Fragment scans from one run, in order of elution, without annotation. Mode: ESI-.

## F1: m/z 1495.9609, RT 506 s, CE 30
1495.9674 11
877.4293 7
504.8644 6
415.2313 7
304.2508 28
303.2324 11
281.2491 28
279.2327 100
152.9949 24
78.9578 13

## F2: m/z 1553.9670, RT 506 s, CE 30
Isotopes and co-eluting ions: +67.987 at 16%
1362.3573 28
596.5340 21
370.2576 22
304.2541 100
279.2339 80
230.5099 24
189.9231 23
147.7347 21
139.8322 21
107.5569 20

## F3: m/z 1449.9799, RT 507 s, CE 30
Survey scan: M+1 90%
1449.9856 5
697.4806 8
695.4673 8
433.2346 5
415.2257 14
281.2486 19
279.2329 100
152.9948 36
78.9577 26

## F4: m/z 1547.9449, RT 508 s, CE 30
1124.1793 35
827.5378 33
711.3905 41
450.5685 30
436.9944 40
344.9441 52
304.2289 100
290.2760 37
288.9167 33
253.7665 31

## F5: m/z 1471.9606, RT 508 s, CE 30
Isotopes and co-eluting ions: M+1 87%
1471.9628 21
855.4520 7
853.4444 6
415.2245 14
281.2485 25
279.2328 100
254.9431 4
152.9949 23
78.9576 10

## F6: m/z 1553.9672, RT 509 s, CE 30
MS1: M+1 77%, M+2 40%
1471.9497 30
711.3721 34
539.9813 26
498.3300 25
323.0234 26
304.2447 99
279.2314 100
129.1880 25
118.3253 23
85.8175 24

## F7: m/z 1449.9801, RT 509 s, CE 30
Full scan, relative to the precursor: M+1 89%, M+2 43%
1449.9791 9
697.4814 14
695.4655 16
433.2356 6
415.2253 19
281.2486 22
279.2329 100
152.9949 40
78.9577 28

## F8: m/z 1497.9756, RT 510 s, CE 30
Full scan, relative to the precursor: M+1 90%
1497.9631 14
713.1675 13
307.2641 11
304.2645 22
304.2240 20
279.2328 100
206.0070 8
152.9950 17
81.1157 7
72.8909 7

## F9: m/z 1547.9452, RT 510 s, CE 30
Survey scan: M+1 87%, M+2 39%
1132.6812 24
761.2541 23
712.5338 43
436.9959 35
417.3337 24
393.9962 24
344.9457 41
304.2386 100
288.9212 34
279.2326 38

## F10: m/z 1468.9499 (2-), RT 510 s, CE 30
1619.5145 15
1585.1145 17
711.3827 16
634.6077 15
304.2585 49
304.2215 26
281.2487 25
279.5258 15
279.2332 100
78.9581 18

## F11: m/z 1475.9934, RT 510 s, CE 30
1475.9956 5
723.4984 5
695.4653 6
433.2357 5
415.2255 12
307.2643 19
279.2329 100
152.9948 36
78.9577 28

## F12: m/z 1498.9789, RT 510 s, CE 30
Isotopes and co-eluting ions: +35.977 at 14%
1498.9927 11
711.4566 9
711.3315 9
525.5803 7
307.2627 11
304.2542 31
280.2367 31
279.2323 100
233.1469 7
152.9948 27

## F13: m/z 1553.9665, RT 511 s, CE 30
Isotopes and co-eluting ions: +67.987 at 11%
798.4562 19
713.2910 16
713.1498 17
605.4905 18
327.4569 15
304.2491 92
281.2508 19
279.2327 100
136.0281 16
108.8374 16

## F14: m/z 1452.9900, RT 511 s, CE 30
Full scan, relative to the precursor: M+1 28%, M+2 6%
1452.9951 14
697.4767 10
416.2292 12
415.2260 13
282.2515 18
281.2447 35
280.2365 71
279.2331 100
152.9949 67
78.9577 56

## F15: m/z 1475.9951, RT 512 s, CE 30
724.5048 7
723.4945 7
696.4698 7
695.4636 6
415.2252 15
307.2640 17
280.2365 28
279.2330 100
152.9949 46
78.9577 35

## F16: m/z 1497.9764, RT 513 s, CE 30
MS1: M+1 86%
1497.9679 11
415.2258 12
307.2658 19
279.2329 100
152.9948 23
78.9579 8

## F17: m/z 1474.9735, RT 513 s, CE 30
1474.9583 27
605.1807 7
538.2642 6
304.2726 9
304.2359 24
281.2477 28
280.2362 38
279.2330 100
152.9951 37
78.9578 23

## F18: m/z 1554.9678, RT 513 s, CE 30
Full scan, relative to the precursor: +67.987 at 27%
923.2907 31
711.4742 44
440.7073 24
381.8055 25
304.2343 100
300.8235 21
279.2336 39
156.8896 22
139.9690 23
137.5178 23

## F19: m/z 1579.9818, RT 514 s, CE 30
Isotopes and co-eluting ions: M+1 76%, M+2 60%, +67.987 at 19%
1166.0641 23
1009.5252 25
711.3261 41
443.0807 28
304.2350 100
279.2330 88
213.6629 25
128.5446 22
125.5934 20
82.3993 20

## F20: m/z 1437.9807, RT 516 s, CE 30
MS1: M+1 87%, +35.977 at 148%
825.1719 23
711.3535 29
605.6482 21
353.9395 21
304.2438 99
279.2328 100
268.8777 21
152.9953 29
138.8908 20
78.9579 27

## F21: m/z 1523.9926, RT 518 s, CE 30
1357.0591 11
711.3857 18
305.2512 13
304.2573 42
304.2212 17
279.2328 100
266.4838 12
249.0994 12
152.9950 41
125.6211 13

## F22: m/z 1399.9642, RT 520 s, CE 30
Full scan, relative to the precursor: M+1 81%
671.4658 20
389.2090 20
304.2635 14
304.2241 7
281.2485 86
279.2338 25
253.2177 100
227.2023 22
152.9949 77
78.9577 47

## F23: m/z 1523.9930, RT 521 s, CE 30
842.2069 9
712.9084 10
305.2501 9
304.2469 42
281.2485 10
279.2337 100
152.9950 29
135.1250 7
113.3118 7
78.9580 10

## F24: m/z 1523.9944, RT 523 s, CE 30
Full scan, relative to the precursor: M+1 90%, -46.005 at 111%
785.5098 9
713.0168 8
387.8916 9
333.2782 13
312.1286 8
304.2605 31
279.2328 100
152.9951 18
113.6506 7
71.5047 8

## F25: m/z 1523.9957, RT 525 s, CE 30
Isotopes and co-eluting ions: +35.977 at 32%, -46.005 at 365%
1374.4987 25
946.4189 22
712.5928 24
581.9572 21
541.1335 22
304.2381 100
279.2329 74
235.3884 22
152.9964 23
120.1381 21

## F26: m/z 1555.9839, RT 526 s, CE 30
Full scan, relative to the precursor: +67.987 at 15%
1251.0012 21
822.0868 18
304.2494 100
281.2487 24
279.2328 40
268.1379 24
170.3653 20
76.5774 16
71.4956 17

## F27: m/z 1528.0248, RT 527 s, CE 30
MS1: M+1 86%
934.9897 23
778.3101 19
485.6146 20
419.6412 20
304.2522 100
279.2325 73
211.2219 19
170.4135 20
152.9954 33
78.9576 31

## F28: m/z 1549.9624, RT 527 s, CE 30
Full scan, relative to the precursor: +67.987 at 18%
1068.8712 18
711.4432 28
610.9791 19
387.7544 19
383.4109 18
357.3202 21
304.2439 100
283.7896 17
89.7711 17
77.2749 17

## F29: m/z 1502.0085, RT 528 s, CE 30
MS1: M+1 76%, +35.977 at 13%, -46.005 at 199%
876.7900 10
845.9849 10
712.7990 11
307.2621 12
304.2611 46
281.2477 43
280.2339 11
279.2332 100
152.9947 53
78.9577 42

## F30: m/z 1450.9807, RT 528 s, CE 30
713.3115 27
368.1504 16
304.2657 37
304.2275 38
281.2479 37
280.2349 19
279.2331 100
270.1270 16
152.9948 34
78.9577 15

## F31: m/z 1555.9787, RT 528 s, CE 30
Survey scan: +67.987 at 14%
1072.0420 25
711.4231 32
520.0359 24
304.2710 43
304.2320 52
281.2495 32
279.2341 100
104.7732 23
104.1159 21
80.3061 23

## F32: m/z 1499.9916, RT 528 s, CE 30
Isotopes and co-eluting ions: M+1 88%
712.6946 11
578.6647 11
400.4454 11
307.2618 20
304.2693 21
304.2274 21
281.2495 19
279.2332 100
187.8947 11
152.9945 13

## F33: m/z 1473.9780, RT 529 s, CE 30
1473.9750 17
855.4561 12
415.2251 9
281.2484 67
279.2329 100
254.9436 5
152.9948 32
78.9576 15

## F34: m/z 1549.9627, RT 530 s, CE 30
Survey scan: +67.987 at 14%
1256.7747 30
776.5811 26
715.5591 26
452.0606 26
436.9924 27
362.9543 26
304.2619 100
304.2218 44
97.9734 26
74.3089 25

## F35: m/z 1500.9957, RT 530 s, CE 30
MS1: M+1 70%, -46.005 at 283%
1500.9835 30
415.2265 7
308.2686 8
307.2660 27
304.2540 21
281.2473 35
280.2354 32
279.2331 100
152.9951 31
78.9577 8

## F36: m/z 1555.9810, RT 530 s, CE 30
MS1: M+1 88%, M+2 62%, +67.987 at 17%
1473.9553 22
903.7023 21
855.4028 21
713.3011 23
315.8278 17
304.2522 100
281.2467 17
279.2338 36
215.1336 17
101.7577 17

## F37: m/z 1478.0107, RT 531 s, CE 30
1478.0114 7
723.4992 8
697.4803 10
433.2354 6
415.2258 18
307.2644 21
281.2487 27
279.2329 100
152.9948 48
78.9577 33

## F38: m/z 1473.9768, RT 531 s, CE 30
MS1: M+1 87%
1473.9707 32
855.4518 17
417.2415 4
415.2253 13
304.2585 10
281.2488 80
279.2328 100
152.9947 32
78.9579 15

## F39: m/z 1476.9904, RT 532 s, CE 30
536.7737 12
304.2669 22
304.2333 30
282.2517 28
281.2477 54
280.2368 29
279.2336 100
152.9951 55
129.8572 12
78.9578 20

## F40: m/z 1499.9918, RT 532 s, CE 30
1499.9753 19
881.4753 4
415.2258 5
307.2647 18
304.2329 9
281.2489 34
279.2329 100
152.9950 29
78.9578 12

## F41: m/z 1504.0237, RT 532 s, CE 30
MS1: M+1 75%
1394.3566 6
723.5004 23
711.3828 6
433.2413 6
415.2265 22
307.2640 47
304.2511 23
279.2326 100
152.9954 54
78.9577 33

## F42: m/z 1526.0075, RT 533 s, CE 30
1278.6404 45
1089.7314 38
625.3821 36
458.6081 37
428.8624 37
317.1033 34
304.2341 100
279.2327 74
128.2763 34
98.6647 31

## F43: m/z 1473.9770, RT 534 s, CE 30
1473.9685 10
712.5513 7
415.2282 6
310.9675 5
304.2330 19
281.2484 68
279.2651 7
279.2333 100
152.9949 36
78.9578 8

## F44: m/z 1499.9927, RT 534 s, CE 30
1499.9728 24
415.2292 6
307.2655 19
305.2477 6
304.2387 22
281.2481 59
279.2325 100
152.9944 39
93.9795 5
78.9577 10

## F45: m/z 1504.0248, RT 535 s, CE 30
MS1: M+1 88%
723.4992 10
415.2280 5
307.2644 45
304.2375 19
281.2489 9
279.2648 6
279.2329 100
279.2003 9
152.9946 49
78.9577 42

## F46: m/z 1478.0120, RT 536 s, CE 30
1478.0081 12
723.5023 10
697.4820 11
415.2252 18
307.2651 15
305.2484 21
281.2485 58
279.2330 100
152.9948 57
78.9577 46

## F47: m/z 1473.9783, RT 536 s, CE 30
1087.8788 13
712.5356 16
686.8114 13
304.2370 44
281.2482 100
279.2332 95
227.1679 12
152.9951 18
134.8519 10

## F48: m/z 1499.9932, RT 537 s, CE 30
506.7933 10
415.2257 10
307.2669 11
305.2509 19
304.2614 40
304.2264 12
281.2485 76
279.2333 100
152.9950 19
78.9582 11

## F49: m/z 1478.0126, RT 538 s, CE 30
1477.9929 10
697.4808 11
307.2643 13
305.2489 20
304.2432 17
281.2488 72
279.2329 100
253.2175 10
152.9948 68
78.9577 51

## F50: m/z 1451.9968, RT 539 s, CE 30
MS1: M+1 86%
712.3269 9
697.4668 8
433.2338 7
415.2253 12
304.2609 17
304.2232 13
281.2489 69
279.2329 100
152.9948 62
78.9577 41

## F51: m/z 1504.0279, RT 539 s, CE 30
433.2340 8
417.2387 7
415.2233 10
307.2648 8
305.2484 19
304.2403 23
281.2478 47
279.2327 100
152.9949 57
78.9576 47

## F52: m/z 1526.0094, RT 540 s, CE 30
1216.5935 17
1120.8312 18
1039.6199 18
703.2785 18
304.2398 97
281.2492 35
279.2334 100
152.9957 30
144.7722 19
102.5065 18

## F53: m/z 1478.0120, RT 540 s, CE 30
1103.8915 10
915.9814 9
723.4965 17
697.4775 9
305.2490 18
304.2631 30
281.2491 84
279.2329 100
152.9948 73
78.9577 57

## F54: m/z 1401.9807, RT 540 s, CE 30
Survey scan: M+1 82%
712.2012 18
712.0569 21
304.2398 60
281.2490 100
255.2341 55
253.2173 81
152.9951 83
78.9578 30

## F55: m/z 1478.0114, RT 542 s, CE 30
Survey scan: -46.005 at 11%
1010.1095 9
877.4042 8
712.1801 8
417.2433 10
304.2628 18
304.2236 15
281.2485 100
279.2332 59
152.9948 62
78.9577 28

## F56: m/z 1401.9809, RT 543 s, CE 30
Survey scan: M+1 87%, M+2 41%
673.4855 18
671.4659 10
304.2539 21
281.2488 100
279.2324 21
255.2328 82
253.2168 57
227.2011 6
152.9947 78
78.9577 42

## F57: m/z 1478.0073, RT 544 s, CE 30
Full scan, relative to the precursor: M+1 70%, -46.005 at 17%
712.5855 8
417.2389 9
304.2499 25
283.2628 19
282.2519 18
281.2484 100
280.2359 6
279.2325 49
152.9948 68
78.9578 32

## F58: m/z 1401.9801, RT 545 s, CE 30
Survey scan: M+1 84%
1401.9722 11
712.1471 8
671.4608 8
304.2573 26
281.2489 74
279.2345 9
255.2331 100
253.2183 35
152.9951 69
78.9576 36

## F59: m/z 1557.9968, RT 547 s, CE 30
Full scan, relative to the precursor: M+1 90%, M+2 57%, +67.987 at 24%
713.1077 86
354.0544 24
304.2321 100
281.2486 49
220.0726 23
152.9958 31
134.7365 22
132.0741 27
82.7818 22
77.2610 23

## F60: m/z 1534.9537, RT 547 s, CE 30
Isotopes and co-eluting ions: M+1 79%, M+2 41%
1481.4890 24
1328.9946 22
1076.5718 25
711.4239 30
304.2434 100
281.2485 39
260.9038 27
216.0837 21
149.0594 22
103.5911 28

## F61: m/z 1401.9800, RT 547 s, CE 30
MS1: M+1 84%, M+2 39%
1401.9631 19
712.0414 14
671.4597 12
304.2609 23
281.2479 83
279.2339 13
255.2325 100
253.2164 36
152.9947 61
78.9576 47

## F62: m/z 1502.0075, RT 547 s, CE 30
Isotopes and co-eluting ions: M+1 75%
711.4044 21
674.5079 19
304.2626 68
304.2210 27
281.2485 100
279.2316 71
152.9944 22
81.4163 18
74.8079 14
73.8223 16

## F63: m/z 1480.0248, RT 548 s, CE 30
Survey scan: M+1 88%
1480.0128 15
725.5123 12
697.4800 12
415.2254 16
309.2796 12
307.2653 27
281.2485 98
279.2327 100
152.9949 69
78.9577 63

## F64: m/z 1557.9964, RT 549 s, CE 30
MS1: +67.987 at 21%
1294.2841 25
711.3997 34
488.7313 25
478.9268 25
304.2373 100
281.2493 54
279.2342 33
86.2294 22

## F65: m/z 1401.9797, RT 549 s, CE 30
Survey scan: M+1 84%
1333.8661 22
1066.1805 21
391.2298 21
304.2474 100
281.2479 39
255.2322 89
152.9947 41
117.9215 20
78.9575 42
70.0141 19

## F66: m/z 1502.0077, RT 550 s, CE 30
1502.0061 16
309.2796 13
307.2651 14
304.2580 36
281.2487 100
279.2334 84
254.9412 8
226.6433 8
152.9949 36
126.9506 8

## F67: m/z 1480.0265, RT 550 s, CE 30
1480.0193 15
725.5149 11
697.4747 14
415.2244 18
309.2803 17
307.2640 25
281.2486 100
279.2328 96
152.9948 77
78.9577 55

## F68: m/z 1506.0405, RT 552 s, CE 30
839.8290 15
725.5236 16
711.3956 21
446.1843 14
307.2617 46
304.2312 50
281.2505 30
279.2329 100
152.9949 72
78.9579 60

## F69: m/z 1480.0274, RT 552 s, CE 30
1480.0195 14
417.2416 15
415.2261 15
309.2815 19
307.2653 20
304.2494 15
281.2485 100
279.2330 85
152.9949 73
78.9577 47

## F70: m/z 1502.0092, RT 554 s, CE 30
712.8959 26
574.6140 16
304.2589 59
304.2215 25
281.2499 100
279.2331 87
156.8355 16
152.9942 46
78.9580 15
71.9814 13

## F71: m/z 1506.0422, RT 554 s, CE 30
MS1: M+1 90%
1121.9402 15
730.7863 16
307.2646 18
304.2362 52
281.2487 25
279.2332 100
152.9956 57
90.8151 15
84.5561 14
78.9580 51

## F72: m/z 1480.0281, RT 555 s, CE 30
417.2397 15
415.2224 8
309.2789 8
307.2641 19
305.2495 9
304.2408 22
281.2488 100
279.2327 62
152.9951 64
78.9577 51

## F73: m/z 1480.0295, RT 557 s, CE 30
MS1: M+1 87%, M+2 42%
879.4054 10
725.5068 9
307.2658 9
305.2507 12
304.2642 22
304.2273 13
281.2482 100
279.2340 59
152.9951 75
78.9576 40

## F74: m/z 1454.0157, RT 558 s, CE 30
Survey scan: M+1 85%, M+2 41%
1246.6710 18
424.9395 16
417.2400 14
304.2581 70
281.2475 100
279.2345 28
255.2315 20
152.9948 65
123.1522 14
78.9580 27

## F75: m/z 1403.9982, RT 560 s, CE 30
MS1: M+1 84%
1403.9843 10
673.4788 26
463.0495 7
391.2268 7
304.2594 21
281.2498 42
255.2329 100
152.9953 45
96.0129 8
78.9581 12

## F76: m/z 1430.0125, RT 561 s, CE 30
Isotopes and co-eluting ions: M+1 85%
1303.0514 14
725.2961 11
673.4702 15
417.2402 11
304.2382 52
281.2489 100
255.2327 61
152.9948 41
129.9601 11
78.9578 23

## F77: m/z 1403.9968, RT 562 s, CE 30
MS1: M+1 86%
1404.0011 12
673.4819 28
391.2263 19
304.2417 8
281.2485 55
255.2329 100
152.9947 41
78.9577 30

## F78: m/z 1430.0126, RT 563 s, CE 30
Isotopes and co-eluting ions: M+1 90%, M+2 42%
1429.9963 14
699.4972 11
673.4777 18
417.2401 13
391.2226 9
304.2521 12
281.2485 100
255.2328 63
152.9949 52
78.9577 36

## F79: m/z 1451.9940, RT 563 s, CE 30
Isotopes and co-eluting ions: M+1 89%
1135.6715 9
994.3961 10
711.4423 15
463.9939 9
439.4713 12
304.2667 18
304.2307 31
281.2494 100
255.2326 53
152.9945 33

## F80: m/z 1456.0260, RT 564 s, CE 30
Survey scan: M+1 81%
699.5038 12
417.2420 13
304.2521 10
281.2486 100
152.9949 33
78.9578 25

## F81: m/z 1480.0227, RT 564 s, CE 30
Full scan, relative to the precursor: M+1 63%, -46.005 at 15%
1480.0298 20
379.4542 13
349.7314 13
304.2438 59
283.2642 23
282.2532 27
281.2490 100
279.2315 12
152.9944 42
78.9577 22

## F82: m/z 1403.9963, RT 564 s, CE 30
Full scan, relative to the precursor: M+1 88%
1403.9976 8
673.4798 14
409.2384 4
391.2261 12
304.2613 7
281.2487 51
255.2327 100
152.9948 39
78.9577 30

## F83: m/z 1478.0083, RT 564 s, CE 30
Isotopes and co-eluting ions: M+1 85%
879.6044 6
309.8512 5
304.2664 11
304.2289 12
281.2485 100
206.7678 5
152.9950 22
78.9580 5

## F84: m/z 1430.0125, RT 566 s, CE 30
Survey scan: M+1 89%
1430.0022 12
699.4951 13
673.4775 13
417.2396 6
391.2253 13
304.2549 16
281.2487 100
255.2329 84
152.9948 58
78.9577 38

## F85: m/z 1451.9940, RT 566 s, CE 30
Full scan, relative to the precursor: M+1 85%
1451.9731 14
1157.3411 8
1068.7256 10
711.4424 9
304.2419 41
281.2486 100
255.2333 46
152.9948 16
77.0674 9

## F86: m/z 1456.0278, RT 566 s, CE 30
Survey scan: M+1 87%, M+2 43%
1456.0211 9
699.4950 17
435.2531 5
417.2403 15
304.2396 6
281.2485 100
279.2333 6
255.2342 6
152.9949 33
78.9577 25

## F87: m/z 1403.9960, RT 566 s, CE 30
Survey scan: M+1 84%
711.4882 6
673.4828 30
391.2283 8
304.2663 9
304.2281 10
283.2641 6
281.2483 53
255.2326 100
152.9952 42
78.9577 31

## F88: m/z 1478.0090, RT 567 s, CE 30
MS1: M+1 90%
712.7075 5
417.2393 7
304.2666 10
304.2283 9
281.2484 100
279.2335 5
171.0994 4
152.9951 9
78.9576 4
70.9879 4

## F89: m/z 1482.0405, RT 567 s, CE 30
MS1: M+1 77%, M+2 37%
1226.7845 10
711.4518 11
585.7595 11
548.7111 10
422.0471 13
374.1795 10
304.2479 52
281.2490 100
152.9950 37
78.9579 18

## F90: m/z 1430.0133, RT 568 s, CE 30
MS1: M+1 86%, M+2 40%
699.4908 22
673.4771 32
417.2439 8
391.2250 11
304.2505 27
283.2639 12
281.2485 100
255.2328 80
152.9948 57
78.9577 48

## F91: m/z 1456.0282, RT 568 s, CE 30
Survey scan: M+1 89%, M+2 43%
1456.0142 8
699.4951 17
417.2390 12
283.2643 10
281.2485 100
279.2330 12
255.2332 8
152.9949 38
96.9682 5
78.9577 27

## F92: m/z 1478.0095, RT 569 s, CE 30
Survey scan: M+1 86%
1478.0133 15
727.8907 8
712.6241 11
348.1375 8
304.2580 36
281.2486 100
152.9951 9

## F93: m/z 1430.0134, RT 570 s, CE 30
897.6692 13
673.4722 16
586.4005 13
304.2425 69
281.2494 100
255.2331 65
231.8141 13
152.9945 59
78.9578 59

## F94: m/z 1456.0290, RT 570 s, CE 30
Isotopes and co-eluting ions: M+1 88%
841.6873 6
699.4935 10
417.2410 8
304.2369 22
283.2641 25
281.2489 100
279.2323 21
255.2317 8
152.9948 54
78.9577 30

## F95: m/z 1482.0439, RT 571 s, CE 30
1215.8395 14
1148.5756 14
304.2431 66
281.2484 100
244.0094 13
152.9946 73
129.9538 11
78.9578 17

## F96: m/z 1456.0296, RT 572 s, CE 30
711.5084 16
699.4962 20
419.2566 18
304.2420 65
283.2636 66
281.2486 100
279.2321 28
255.2315 15
152.9948 70
78.9578 62

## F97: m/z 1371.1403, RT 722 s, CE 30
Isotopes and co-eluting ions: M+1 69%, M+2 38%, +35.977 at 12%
1307.0228 12
1239.0347 100
1043.7694 13
984.7350 22
918.3231 13
877.2305 13
304.2621 15
131.0881 20
91.0177 13
90.0628 13

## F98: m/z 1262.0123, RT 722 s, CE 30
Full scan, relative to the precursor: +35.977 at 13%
1262.0215 58
1062.3228 10
893.6687 31
711.5169 13
304.2668 16
304.2329 18
248.1065 77
233.0814 100
218.0588 31
83.1132 9

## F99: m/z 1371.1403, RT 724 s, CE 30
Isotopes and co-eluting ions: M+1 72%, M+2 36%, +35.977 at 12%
1239.0276 100
1034.9181 25
711.6487 30
702.3411 26
390.4434 31
304.2658 48
304.2249 42
301.1891 24
164.8751 23

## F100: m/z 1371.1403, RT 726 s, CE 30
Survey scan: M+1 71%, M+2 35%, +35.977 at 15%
1239.0400 100
984.7337 24
711.5527 20
304.2527 91
235.2324 15
207.9620 16
199.0648 15
156.9016 15
131.0886 22
93.1258 15

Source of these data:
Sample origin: Homo sapiens
MS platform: Thermo Q Exactive HF hybrid Orbitrap
Sample: treatment: fatty acid supplementation; genotype: HADHA mutant; mass range: highmz; time: 12 days; method: reversed phase C18, negative mode; material: iPSC-derived cardiomyocytes
Data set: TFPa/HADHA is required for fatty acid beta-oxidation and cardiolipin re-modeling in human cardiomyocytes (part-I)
